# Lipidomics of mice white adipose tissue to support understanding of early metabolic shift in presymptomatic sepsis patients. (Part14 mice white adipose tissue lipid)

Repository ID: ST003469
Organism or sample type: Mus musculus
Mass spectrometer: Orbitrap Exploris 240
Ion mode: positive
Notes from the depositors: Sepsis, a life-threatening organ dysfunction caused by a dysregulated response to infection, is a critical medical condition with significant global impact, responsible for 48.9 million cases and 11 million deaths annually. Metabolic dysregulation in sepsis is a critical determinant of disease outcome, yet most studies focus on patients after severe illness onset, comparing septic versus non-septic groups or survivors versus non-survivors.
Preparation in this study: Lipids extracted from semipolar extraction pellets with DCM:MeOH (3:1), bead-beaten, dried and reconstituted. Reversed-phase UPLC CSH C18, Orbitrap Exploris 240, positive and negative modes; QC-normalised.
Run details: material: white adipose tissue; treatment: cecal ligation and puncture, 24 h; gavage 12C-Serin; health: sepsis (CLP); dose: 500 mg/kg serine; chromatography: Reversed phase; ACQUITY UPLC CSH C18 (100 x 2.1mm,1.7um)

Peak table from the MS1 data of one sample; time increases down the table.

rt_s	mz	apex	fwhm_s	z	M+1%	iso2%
888	862.749	1.2e6	6	1	58	-
888	867.705	9.5e5	5	1	53	-
888	918.811	7.7e5	5	1	60	-
888	701.568	4.8e5	4	1	46	-
888	904.800	3.3e5	5	1	42	-
888	846.293	2.2e5	4	-	-	-
888	847.293	2.2e5	5	1	79	-
888	1473.335	1.7e5	8	1	104	95
888	607.566	1.4e6	4	1	42	12
888	696.614	1.3e6	4	1	45	19
888	684.650	1.3e6	4	1	52	12
888	341.305	8.9e5	4	1	23	-
888	752.676	8.2e5	4	1	54	14
888	670.634	7.5e5	4	1	43	14
888	698.666	6.1e5	4	1	42	-
888	715.545	4.6e5	4	1	56	60
888	625.577	4.2e5	4	1	43	-
888	738.661	4.2e5	4	1	66	-
888	724.643	3.4e5	5	1	37	-
888	1288.100	3.2e5	3	1	99	-
888	968.827	2.8e5	5	1	74	-
888	709.530	2.7e5	3	-	-	-
888	705.518	2.5e5	5	1	39	-
888	732.541	2.1e5	5	1	46	-
889	727.585	2.8e5	7	1	56	-
890	944.827	7.5e5	11	1	65	-
890	722.629	6.6e5	5	1	61	-
890	694.635	5.6e5	4	1	50	16
890	778.692	4.0e5	5	1	62	-
890	930.816	3.1e5	10	1	74	-
890	893.720	1.1e6	10	1	61	-
890	668.619	5.9e5	5	1	49	-
890	673.574	5.4e5	4	1	45	-
890	689.548	1.9e5	3	-	-	-
891	888.765	1.4e6	10	1	62	-
891	909.695	4.0e5	10	1	56	-
892	1304.422	5.3e5	4	1	127	-
892	1290.419	4.5e5	3	1	100	106
892	1303.418	3.6e5	3	-	-	-
892	1369.183	2.7e5	3	1	128	-
892	935.712	2.1e5	9	1	44	-
892	1368.184	2.0e5	3	-	-	-
892	1318.455	1.9e6	3	1	123	-
892	915.785	4.1e5	14	-	-	-
892	920.740	2.8e5	13	-	-	-
892	908.788	2.1e5	7	1	69	-
893	1459.232	6.4e5	10	1	118	90
893	1458.231	4.4e5	11	-	-	-
893	802.389	1.9e5	4	-	-	-
894	981.279	1.0e6	3	1	85	55
894	980.278	9.9e5	4	-	-	-
894	720.650	3.2e5	4	1	53	-
894	1278.333	2.9e5	4	1	125	-
894	725.606	2.2e5	3	1	61	-
895	672.627	7.0e5	4	1	47	-
895	914.782	6.8e5	17	-	-	-
896	650.645	1.1e6	4	1	44	-
896	916.796	8.1e5	6	1	63	-
896	919.736	4.7e5	12	-	-	-
896	694.635	4.5e5	4	1	39	-
896	723.734	3.9e5	4	1	58	-
896	838.749	3.6e5	5	1	60	-
896	632.634	3.1e5	3	1	40	-
896	970.843	2.8e5	13	1	73	-
897	964.338	3.7e5	3	1	89	72
898	786.701	5.4e5	5	1	52	-
898	1364.279	2.7e5	4	1	129	-
898	803.590	1.8e5	8	-	-	-
898	744.654	2.2e6	6	1	51	18
898	738.549	1.1e6	22	1	38	17
898	732.617	1.1e6	6	1	50	13
898	1308.216	8.0e5	5	1	112	-
898	800.716	6.7e5	6	1	51	15
898	757.648	4.8e5	6	-	-	-
898	1420.167	1.8e5	3	1	83	-
899	753.546	4.5e5	5	1	53	29
899	1147.327	2.1e5	5	1	88	74
899	1146.326	1.7e5	5	-	-	-
899	684.614	1.6e6	5	1	49	10
899	740.676	7.4e5	5	1	59	14
899	689.570	7.1e5	4	1	46	-
899	865.768	5.8e5	6	-	-	-
899	726.662	3.9e5	5	1	49	-
899	1399.267	3.3e5	16	1	113	99
899	1208.291	3.0e5	4	-	-	-
899	705.546	2.8e5	5	1	46	-
899	921.830	2.8e5	5	-	-	-
899	906.815	1.9e5	7	1	70	-
900	766.692	2.2e6	4	1	52	14
900	715.585	1.9e6	4	1	44	12
900	1218.366	8.7e5	3	1	117	-
900	885.693	2.8e5	5	-	-	-
901	890.780	1.6e6	5	1	52	-
901	895.736	1.0e6	5	1	67	-
901	752.677	8.8e5	4	1	55	19
901	731.560	8.8e5	5	1	46	18
901	942.812	7.0e5	5	1	67	-
901	886.750	6.9e5	5	1	61	-
901	946.843	6.1e5	5	-	-	-
901	891.704	4.7e5	5	1	59	-
901	911.710	3.8e5	5	1	64	-
901	932.829	3.5e5	4	1	58	-
901	1445.403	2.3e5	4	-	-	-
901	928.795	1.9e5	4	1	64	-
902	907.680	2.3e5	4	1	52	-
902	937.725	2.0e5	4	1	57	-
902	792.708	1.3e6	5	1	57	18
902	741.600	1.2e6	5	1	56	14
902	757.575	6.8e5	4	1	53	-
902	912.766	5.7e5	5	1	59	-
902	778.693	5.4e5	5	1	51	26
902	764.674	5.3e5	5	1	42	-
902	968.827	5.0e5	4	1	72	-
902	921.751	4.2e5	17	1	71	-
902	917.721	3.6e5	5	1	61	-
902	933.694	2.1e5	5	1	64	-
903	762.661	1.1e6	7	1	49	-
903	767.617	4.5e5	7	1	52	19
903	1398.266	2.8e5	13	-	-	-
904	1083.384	1.0e6	3	1	87	51
904	1082.383	8.8e5	4	-	-	-
904	620.707	6.5e5	5	1	41	-
904	818.723	4.4e5	7	1	53	-
904	783.590	2.8e5	6	1	43	-
904	804.706	2.3e5	7	1	60	-
905	838.749	3.7e5	5	1	55	-
905	890.723	1.8e5	5	-	-	-
906	1392.474	1.2e6	3	1	132	-
906	1378.442	3.6e5	4	1	125	95
906	843.702	2.5e5	5	-	-	-
906	1377.437	2.1e5	3	-	-	-
906	788.677	1.5e6	6	1	57	23
906	812.654	5.1e5	3	1	60	-
906	817.609	2.7e5	5	-	-	-
906	830.726	2.4e5	5	1	57	-
906	920.739	2.0e5	4	-	-	-
906	1364.434	2.0e5	3	1	107	-
907	793.632	6.3e5	5	1	53	23
907	844.742	4.3e5	5	1	51	-
907	809.605	3.6e5	5	1	78	32
907	920.311	2.3e5	3	1	82	59
907	816.706	2.0e5	10	1	69	-
908	864.764	1.1e6	5	1	58	-
908	869.720	8.6e5	6	1	57	-
908	920.825	4.9e5	9	1	54	-
908	885.693	3.2e5	5	1	61	-
908	906.815	2.5e5	6	1	62	-
910	947.846	3.2e5	9	-	-	-
910	932.829	2.4e5	10	1	67	-
910	1248.249	2.0e5	7	1	109	-
911	757.649	3.1e5	9	-	-	-
911	856.742	2.0e5	6	1	49	-
912	814.692	8.4e5	6	1	61	-
912	1055.298	8.2e5	4	1	98	66
912	1054.297	6.9e5	4	-	-	-
912	819.647	4.5e5	5	1	51	18
912	835.621	3.4e5	6	1	75	32
912	870.759	3.0e5	5	-	-	-
912	904.797	1.7e5	7	1	81	-
913	919.815	4.0e5	15	-	-	-
914	1293.385	5.8e5	3	1	115	89
914	1038.357	2.0e5	3	1	92	94
914	923.765	1.7e5	5	1	74	-
914	1292.384	4.3e5	3	-	-	-
914	841.710	4.0e5	8	1	51	-
914	972.857	2.1e5	11	1	67	-
914	750.660	1.9e5	6	1	46	-
914	936.820	1.8e5	7	1	60	-
915	1467.006	4.9e5	5	1	97	47
915	675.590	3.1e5	4	1	50	-
915	670.634	2.0e5	4	-	-	-
915	776.675	1.8e5	5	1	48	-
916	636.556	9.4e5	3	1	48	-
916	634.541	8.2e5	3	-	-	-
916	840.708	7.0e5	9	-	-	-
916	610.541	5.1e5	3	1	46	-
916	641.512	4.3e5	3	-	-	-
916	845.664	3.8e5	8	1	57	-
916	638.571	3.4e5	3	-	-	-
916	842.247	3.2e5	3	-	-	-
916	615.494	3.1e5	3	-	-	-
916	843.245	2.9e5	3	-	-	-
916	916.738	2.2e5	8	1	73	-
917	861.636	2.7e5	9	1	61	-
918	906.854	2.0e5	7	1	58	-
918	896.772	2.0e5	12	-	-	-
918	840.764	1.8e5	5	-	-	-
918	1466.492	9.1e5	4	1	138	-
918	866.780	5.7e5	5	1	57	23
918	871.737	4.8e5	5	1	57	19
918	1452.460	3.2e5	4	1	128	-
918	922.841	2.5e5	5	1	54	-
918	1451.457	1.9e5	3	-	-	-
919	866.724	2.0e6	5	1	63	20
919	871.679	1.1e6	5	1	67	19
919	1156.401	6.9e5	4	1	109	-
919	908.772	3.3e5	5	1	78	-
919	889.768	2.5e5	11	-	-	-
919	828.707	2.1e5	7	-	-	-
919	913.725	1.7e5	7	1	59	-
920	887.653	8.1e5	5	1	71	25
920	922.786	7.3e5	5	1	67	22
920	892.794	7.0e5	18	1	60	-
920	897.751	5.7e5	6	1	59	18
920	948.858	3.6e5	6	1	50	-
922	920.769	8.2e5	4	1	65	-
922	768.708	3.1e5	7	1	51	-
922	717.601	2.3e5	7	1	50	-
922	897.695	2.3e6	4	1	68	24
922	948.802	2.0e6	4	1	65	27
922	913.669	1.9e6	4	1	67	29
922	934.787	1.0e6	4	1	60	15
922	854.723	5.2e5	4	1	64	-
922	712.645	4.7e5	9	1	49	-
922	910.786	2.8e5	4	1	51	-
922	875.653	2.8e5	5	1	44	-
922	859.679	2.5e5	4	1	59	-
922	933.766	1.8e5	4	-	-	-
923	738.661	7.4e5	5	1	45	-
923	794.723	4.2e5	5	1	51	-
923	743.617	3.4e5	5	1	36	-
924	780.709	1.8e5	5	1	52	-
924	942.754	3.0e5	4	1	68	-
925	820.739	8.4e5	5	1	55	19
925	806.723	3.8e5	4	1	60	-
926	764.676	1.9e6	5	1	53	17
926	769.632	1.0e6	5	1	50	13
926	785.606	5.8e5	5	1	46	20
926	764.591	2.5e5	3	2	95	-
926	795.647	1.2e6	5	1	60	14
926	846.755	9.4e5	7	1	53	20
926	878.755	8.2e5	3	2	121	-
926	811.622	7.6e5	5	1	56	22
926	832.740	4.7e5	5	1	55	17
926	866.781	4.5e5	5	1	57	22
926	878.255	4.1e5	4	-	-	-
926	871.737	3.0e5	5	-	-	-
926	1366.403	2.6e5	3	1	129	-
927	1128.316	5.2e5	4	1	112	109
928	1469.021	2.2e5	5	1	97	48
930	821.663	2.0e6	6	1	60	16
930	837.637	1.3e6	5	1	56	22
930	858.756	8.1e5	6	1	55	-
930	648.738	7.1e5	3	1	55	-
930	623.002	3.7e5	3	2	82	-
930	872.770	1.7e6	6	1	63	19
930	845.738	4.5e5	9	-	-	-
932	724.718	1.8e5	10	-	-	-
932	923.711	9.3e5	7	1	62	-
932	939.684	7.4e5	5	1	64	-
932	1230.421	4.8e5	4	1	103	-
933	918.755	1.8e6	9	1	63	-
933	974.817	6.5e5	8	1	65	-
933	947.787	1.8e5	11	-	-	-
934	960.801	3.6e5	5	-	-	-
934	883.750	2.4e5	7	-	-	-
934	884.771	1.7e6	5	1	63	-
936	915.765	1.6e6	3	2	140	-
936	915.264	8.5e5	3	-	-	-
936	961.813	5.2e5	5	1	61	-
936	481.413	3.4e5	3	2	63	-
936	941.686	3.0e5	9	1	60	-
936	919.263	2.1e5	3	-	-	-
936	788.479	2.0e5	15	-	-	-
936	778.692	2.9e5	4	-	-	-
936	958.671	1.8e5	7	-	-	-
937	909.766	3.4e5	7	-	-	-
938	203.086	3.7e5	7	-	-	-
938	295.957	3.5e5	65	-	-	-
938	1441.424	2.1e5	4	-	-	-
938	202.078	2.0e6	7	1	15	-
938	978.849	5.8e5	4	1	79	-
938	804.708	5.1e5	5	1	50	25
938	934.881	3.3e5	5	1	60	-
938	1443.422	2.7e5	3	-	-	-
938	710.394	2.0e5	7	-	-	-
938	522.204	1.7e5	9	-	-	-
938	1103.303	1.7e5	5	2	127	-
939	935.782	7.1e5	4	-	-	-
939	964.833	4.5e5	4	1	95	-
939	908.770	4.3e5	4	-	-	-
939	751.552	2.2e5	5	-	-	-
939	1068.350	2.1e5	3	1	91	-
939	984.687	2.1e5	4	-	-	-
939	1035.681	2.0e5	5	-	-	-
939	957.668	1.9e5	3	-	-	-
939	602.447	1.9e5	13	-	-	-
939	840.124	1.8e5	9	-	-	-
939	848.625	1.8e5	5	-	-	-
939	790.587	1.8e5	7	-	-	-
940	944.770	1.9e6	4	1	63	30
940	886.785	6.7e5	5	1	58	19
940	967.700	4.5e5	5	1	51	-
940	972.801	2.8e5	4	-	-	-
940	600.468	2.3e5	12	-	-	-
940	752.560	2.0e5	9	-	-	-
940	1259.400	1.9e5	3	1	112	66
940	1101.804	1.7e5	3	2	139	-
940	830.724	1.2e6	6	1	56	26
940	949.726	6.9e5	5	-	-	-
940	1203.334	5.3e5	4	1	106	69
940	965.700	5.1e5	5	-	-	-
940	835.678	4.6e5	5	1	65	-
940	1202.333	4.3e5	4	-	-	-
940	1000.833	3.9e5	5	1	71	30
940	858.752	3.6e5	15	-	-	-
940	987.822	2.8e5	3	-	-	-
940	986.817	2.7e5	5	-	-	-
940	851.653	2.7e5	5	1	49	-
944	226.951	2.6e5	88	-	-	-
944	778.610	2.3e5	4	2	126	-
944	822.753	7.4e5	5	1	54	17
944	771.647	6.8e5	5	1	37	-
944	740.676	6.1e5	6	1	53	-
944	787.621	3.5e5	3	1	58	-
944	808.739	3.4e5	4	1	48	-
944	796.740	3.2e5	10	1	52	-
944	745.629	2.7e5	5	1	71	-
945	766.692	1.6e6	5	1	53	18
945	952.274	1.0e6	4	2	179	-
945	861.695	5.1e5	8	1	62	21
945	1305.440	4.8e5	3	1	86	60
945	877.668	3.7e5	7	1	64	27
945	1304.440	2.6e5	4	-	-	-
946	856.739	1.2e6	9	1	57	-
946	903.684	3.3e5	5	1	64	-
946	813.637	1.3e6	5	1	60	23
946	882.754	1.1e6	5	1	63	-
946	887.710	5.5e5	5	1	53	-
946	565.355	1.7e5	9	-	-	-
947	834.755	1.2e6	5	1	60	19
947	1139.310	2.5e5	2	1	67	-
947	1139.809	1.7e5	3	2	100	-
948	967.714	2.5e5	5	1	74	-
948	720.537	2.3e5	8	-	-	-
948	988.833	2.2e5	3	-	-	-
948	974.815	2.1e5	5	-	-	-
948	811.104	1.7e5	25	-	-	-
948	976.833	1.8e6	5	1	62	32
948	1002.847	3.2e5	3	1	57	-
948	859.752	3.1e5	7	-	-	-
948	951.742	2.8e5	3	-	-	-
949	925.725	2.0e6	5	1	67	25
949	941.699	1.3e6	5	1	69	-
949	962.818	1.1e6	5	1	65	-
949	948.800	9.7e5	5	1	59	-
949	946.785	9.1e5	5	1	91	-
949	344.228	2.0e5	111	-	-	-
949	850.250	2.0e5	5	-	-	-
950	716.437	2.5e5	21	-	-	-
950	848.516	2.1e5	113	-	-	-
950	701.526	2.0e5	3	-	-	-
950	637.018	7.3e5	3	2	51	-
950	764.574	3.3e5	6	-	-	-
950	760.463	2.4e5	45	-	-	-
950	731.535	2.0e5	4	-	-	-
951	885.768	8.2e5	6	-	-	-
952	943.699	8.2e5	3	1	55	-
952	884.768	7.8e5	7	-	-	-
952	361.366	3.9e5	123	-	-	-
952	681.485	3.5e5	4	-	-	-
952	540.447	3.3e5	7	-	-	-
952	916.817	3.0e5	4	-	-	-
952	750.555	4.6e5	3	-	-	-
952	1277.355	3.7e5	3	1	112	-
952	217.691	2.8e5	3	-	-	-
953	911.784	9.8e5	9	-	-	-
953	989.284	9.7e5	3	-	-	-
953	972.803	5.0e5	3	-	-	-
953	933.666	3.3e5	3	-	-	-
953	558.421	3.2e5	4	-	-	-
953	424.363	2.9e5	4	-	-	-
953	989.784	1.9e6	3	2	157	-
953	868.740	8.8e5	4	-	-	-
953	779.242	5.2e5	4	-	-	-
953	468.389	3.4e5	18	-	-	-
954	986.701	6.1e5	5	-	-	-
954	780.709	4.5e5	6	-	-	-
955	980.866	1.6e6	5	1	70	28
955	897.680	1.5e6	3	-	-	-
955	937.797	1.1e6	5	-	-	-
955	969.715	7.8e5	5	1	63	-
955	959.685	7.3e5	5	1	72	47
955	224.196	5.5e5	4	-	-	-
955	599.504	4.3e5	4	-	-	-
955	754.691	3.8e5	7	-	-	-
955	224.446	3.7e5	3	-	-	-
955	616.462	2.6e5	14	-	-	-
955	203.086	1.7e6	6	-	-	-
955	966.849	1.6e6	5	1	70	30
955	910.786	1.4e6	5	-	-	-
955	963.695	4.4e5	4	-	-	-
955	224.189	4.1e5	3	-	-	-
956	728.659	1.7e6	9	1	51	-
956	806.723	1.3e6	5	1	51	-
956	942.835	5.3e5	7	-	-	-
956	227.448	3.8e5	7	-	-	-
957	683.600	1.7e6	7	1	58	-
957	610.541	5.3e5	4	-	-	-
957	988.830	3.5e5	4	-	-	-
